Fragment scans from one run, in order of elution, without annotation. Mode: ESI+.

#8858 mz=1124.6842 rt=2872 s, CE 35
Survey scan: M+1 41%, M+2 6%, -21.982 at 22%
s > 25 %:
1065.688; 1066.638
m 5–25 %:
994.567; 995.657; 1105.702; 1106.659
w ≤ 5 %:
1037.662; 1038.640; 1062.766; 1095.672; 1096.698

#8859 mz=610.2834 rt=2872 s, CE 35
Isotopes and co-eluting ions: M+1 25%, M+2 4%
s > 25 %:
397.244; 448.234
m 5–25 %:
195.091; 236.141; 365.303; 368.213; 398.245; 436.132; 449.227; 577.297; 578.315
w ≤ 5 %:
174.061; 224.108; 336.196; 348.184; 366.272; 369.295; 413.278; 434.171; 437.205; 592.270

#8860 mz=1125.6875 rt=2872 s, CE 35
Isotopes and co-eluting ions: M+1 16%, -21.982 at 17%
s > 25 %:
1066.565; 1067.591
m 5–25 %:
995.630; 1106.664; 1107.668
w ≤ 5 %:
864.545; 996.609; 1038.601; 1039.681; 1096.642; 1097.662

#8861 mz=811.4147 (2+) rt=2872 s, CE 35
s > 25 %:
680.486; 736.660; 737.497
m 5–25 %:
666.222; 679.833; 722.695; 788.169; 793.163; 794.157; 801.749; 1065.514; 1164.527; 1165.611; 1222.561
w ≤ 5 %:
456.212; 727.861; 728.649; 789.041; 994.399; 995.525; 1066.479; 1166.647; 1221.597; 1223.583

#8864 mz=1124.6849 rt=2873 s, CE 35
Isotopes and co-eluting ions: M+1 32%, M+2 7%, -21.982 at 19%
s > 25 %:
1065.659; 1066.632
m 5–25 %:
995.556; 1105.712; 1106.671
w ≤ 5 %:
994.542; 1037.682; 1038.599; 1095.656; 1096.662

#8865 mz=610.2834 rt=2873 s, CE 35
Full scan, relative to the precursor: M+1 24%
s > 25 %:
397.235; 448.223; 449.205
m 5–25 %:
195.092; 236.121; 365.298; 368.210; 398.264; 436.194; 577.278; 578.265
w ≤ 5 %:
174.090; 224.198; 336.283; 366.287; 369.314; 380.258; 413.203; 434.125; 437.194; 591.222; 592.216

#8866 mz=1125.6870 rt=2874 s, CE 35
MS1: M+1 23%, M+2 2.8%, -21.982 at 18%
s > 25 %:
1066.667; 1067.602; 1107.639
m 5–25 %:
995.637; 996.655; 1065.956; 1106.640
w ≤ 5 %:
865.518; 899.706; 900.611; 1038.688; 1039.695; 1096.666; 1097.623

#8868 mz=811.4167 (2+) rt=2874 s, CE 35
s > 25 %:
680.140; 736.684; 737.501
m 5–25 %:
666.117; 680.963; 723.129; 788.604; 793.565; 1066.491; 1164.536; 1165.520; 1166.667; 1222.582
w ≤ 5 %:
555.424; 671.661; 722.387; 727.683; 787.889; 801.860; 994.467; 995.529; 1065.430; 1221.670; 1223.495

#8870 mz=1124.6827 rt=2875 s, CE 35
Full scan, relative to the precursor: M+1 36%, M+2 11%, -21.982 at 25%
s > 25 %:
1065.628; 1066.619; 1106.649
m 5–25 %:
995.675; 1105.661
w ≤ 5 %:
864.561; 994.733; 1038.627; 1096.708

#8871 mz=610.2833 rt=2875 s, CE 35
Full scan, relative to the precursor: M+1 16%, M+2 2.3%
s > 25 %:
397.206; 448.231; 449.238
m 5–25 %:
195.166; 236.178; 365.207; 366.201; 368.186; 398.254; 436.191; 577.240; 578.263
w ≤ 5 %:
224.158; 336.123; 369.206; 380.152; 413.307; 434.231; 437.308; 591.271; 592.258

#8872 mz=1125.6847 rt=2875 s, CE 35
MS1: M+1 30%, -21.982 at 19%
s > 25 %:
1066.611; 1067.639; 1107.677
m 5–25 %:
996.753; 1106.631
w ≤ 5 %:
995.732; 1038.635; 1039.738; 1097.700

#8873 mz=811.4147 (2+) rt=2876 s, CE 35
s > 25 %:
680.183; 736.721; 737.425
m 5–25 %:
666.139; 681.055; 722.669; 727.958; 787.934; 788.591; 793.206; 794.060; 1164.507; 1165.539; 1222.575
w ≤ 5 %:
308.155; 439.168; 666.916; 723.405; 738.101; 801.892; 802.601; 994.408; 995.457; 1065.434; 1066.528; 1166.484; 1221.609

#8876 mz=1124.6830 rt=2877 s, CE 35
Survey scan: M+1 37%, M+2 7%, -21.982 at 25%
s > 25 %:
1065.649; 1066.606; 1106.647
m 5–25 %:
994.552; 995.594; 1105.667
w ≤ 5 %:
898.605; 1037.646; 1038.645; 1095.607; 1096.647

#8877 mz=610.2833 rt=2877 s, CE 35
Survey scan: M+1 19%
s > 25 %:
397.245; 448.261
m 5–25 %:
195.102; 236.232; 365.263; 366.240; 368.193; 398.229; 436.112; 449.349; 577.272; 578.380
w ≤ 5 %:
224.107; 336.201; 369.207; 380.320; 434.205; 437.241; 560.215; 591.240; 592.313

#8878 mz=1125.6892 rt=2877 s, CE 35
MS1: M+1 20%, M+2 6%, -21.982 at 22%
s > 25 %:
1066.627; 1067.625
m 5–25 %:
995.720; 996.738; 1106.628; 1107.665
w ≤ 5 %:
864.531; 995.096; 1038.689; 1039.692; 1096.639; 1097.655

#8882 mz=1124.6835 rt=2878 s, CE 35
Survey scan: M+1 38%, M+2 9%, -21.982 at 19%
s > 25 %:
1065.637; 1066.628; 1106.662
m 5–25 %:
995.629; 1105.643
w ≤ 5 %:
864.538; 994.566; 1037.599; 1038.618; 1095.681; 1096.653

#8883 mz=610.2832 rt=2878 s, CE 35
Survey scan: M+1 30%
s > 25 %:
397.271; 448.274
m 5–25 %:
195.108; 236.153; 365.274; 368.223; 398.281; 436.228; 449.262; 577.296; 578.370
w ≤ 5 %:
174.142; 224.187; 366.301; 369.248; 434.159; 437.264; 592.212

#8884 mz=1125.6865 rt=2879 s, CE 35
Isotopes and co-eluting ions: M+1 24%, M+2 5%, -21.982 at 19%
s > 25 %:
1066.644; 1067.610; 1107.652
m 5–25 %:
995.681; 996.656; 1065.961; 1106.652
w ≤ 5 %:
864.575; 865.586; 1038.800; 1039.808; 1096.659; 1097.723

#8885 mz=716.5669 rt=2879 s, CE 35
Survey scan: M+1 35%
s > 25 %:
371.232; 492.326; 554.520; 575.494
m 5–25 %:
251.155; 285.024; 297.024; 320.020; 354.983; 428.708; 439.357; 444.987; 487.310; 491.284; 618.161; 669.041; 687.991; 698.475; 699.321; 701.662
w ≤ 5 %:
315.286; 323.378; 325.371; 380.424; 465.839; 574.359; 632.678; 684.573

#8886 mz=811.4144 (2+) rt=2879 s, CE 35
s > 25 %:
680.512; 736.666; 737.539
m 5–25 %:
665.809; 666.540; 679.863; 722.709; 788.138; 788.884; 793.243; 794.049; 1065.476; 1066.477; 1164.525; 1165.615; 1166.598; 1222.586
w ≤ 5 %:
308.246; 439.139; 456.251; 723.510; 728.251; 802.285; 994.530; 995.579; 1221.512

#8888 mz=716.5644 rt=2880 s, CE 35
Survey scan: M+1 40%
s > 25 %:
492.373; 554.484; 575.295
m 5–25 %:
249.058; 267.143; 304.270; 354.963; 429.297; 445.298; 465.353; 466.222; 491.481; 504.137; 519.146; 536.161; 590.216; 616.619; 638.260; 658.619; 673.754; 698.766; 699.739
w ≤ 5 %:
402.111; 444.474; 501.329; 502.512; 549.365; 618.607

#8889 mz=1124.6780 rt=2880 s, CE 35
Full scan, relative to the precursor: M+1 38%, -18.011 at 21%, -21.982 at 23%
s > 25 %:
1065.641; 1066.604; 1106.624
m 5–25 %:
994.599; 995.597; 1105.673
w ≤ 5 %:
863.571; 1037.608; 1038.645; 1095.576; 1096.699

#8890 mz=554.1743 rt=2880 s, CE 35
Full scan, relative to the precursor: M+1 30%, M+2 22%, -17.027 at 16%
s > 25 %:
536.496
m 5–25 %:
211.036; 377.980; 452.544; 457.695; 477.359; 498.763; 510.997; 515.077; 535.580; 537.112; 542.013; 543.529
w ≤ 5 %:
228.076; 339.266; 413.869; 421.339; 437.502; 472.404; 488.903; 489.802; 496.192; 504.659; 526.306; 529.765; 533.601; 538.337; 539.493

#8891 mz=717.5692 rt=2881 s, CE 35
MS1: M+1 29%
s > 25 %:
282.275; 355.155; 371.750; 467.392; 492.389; 493.281; 554.903; 555.607; 607.452; 673.382; 699.388
m 5–25 %:
268.054; 280.879; 341.052; 430.274; 446.166; 448.747; 462.100; 531.518; 533.073; 586.474; 587.667; 599.263; 637.732; 639.331; 653.051; 675.252; 700.677

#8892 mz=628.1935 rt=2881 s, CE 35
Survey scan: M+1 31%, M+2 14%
s > 25 %:
415.285; 609.305; 610.251
m 5–25 %:
195.157; 332.777; 375.421; 383.264; 395.465; 413.213; 414.290; 431.483; 515.414; 529.330; 595.495
w ≤ 5 %:
191.157; 267.300; 275.051; 291.188; 381.231; 382.176; 392.410; 397.186; 416.215; 450.361; 473.672; 541.606; 569.362; 583.671

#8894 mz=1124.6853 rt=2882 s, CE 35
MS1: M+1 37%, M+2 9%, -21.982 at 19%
s > 25 %:
1065.642; 1066.622
m 5–25 %:
995.572; 1105.800; 1106.699
w ≤ 5 %:
864.666; 994.574; 1038.600; 1096.661

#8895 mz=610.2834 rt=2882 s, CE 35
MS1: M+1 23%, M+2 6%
s > 25 %:
397.227; 398.277; 448.204; 449.212
m 5–25 %:
195.092; 236.129; 365.277; 368.215; 436.262; 577.324; 578.320
w ≤ 5 %:
174.117; 336.180; 366.318; 369.232; 413.212; 434.203; 437.282; 591.238; 592.175

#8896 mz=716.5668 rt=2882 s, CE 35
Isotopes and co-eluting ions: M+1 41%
s > 25 %:
491.344; 492.306; 554.466
m 5–25 %:
428.979; 450.345; 465.248; 466.215; 536.838; 575.398; 698.435
w ≤ 5 %:
221.046; 303.326; 389.001; 392.419; 412.346; 445.009; 467.173; 493.416; 506.377; 520.359; 530.812; 573.293; 574.746; 599.474; 607.461; 614.175; 617.359

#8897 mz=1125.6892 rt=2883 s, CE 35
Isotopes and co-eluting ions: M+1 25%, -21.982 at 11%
s > 25 %:
1066.576; 1067.630; 1107.702
m 5–25 %:
995.675; 996.648; 1106.704
w ≤ 5 %:
1039.791; 1063.758; 1096.677; 1097.763

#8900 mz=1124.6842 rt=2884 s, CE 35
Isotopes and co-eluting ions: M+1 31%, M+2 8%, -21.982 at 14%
s > 25 %:
1065.652; 1066.643; 1106.667
m 5–25 %:
994.602; 995.563; 1105.690
w ≤ 5 %:
863.509; 864.608; 1037.615; 1038.569; 1062.819; 1067.694; 1095.650; 1096.697

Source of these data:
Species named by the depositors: Brassica oleracea var. capitata
MS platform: LTQ-FT (Thermo Fisher Scientific)
This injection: cultivar: T-767; organism: Brassica oleracea var. capitata; tissue: leaf
Dataset: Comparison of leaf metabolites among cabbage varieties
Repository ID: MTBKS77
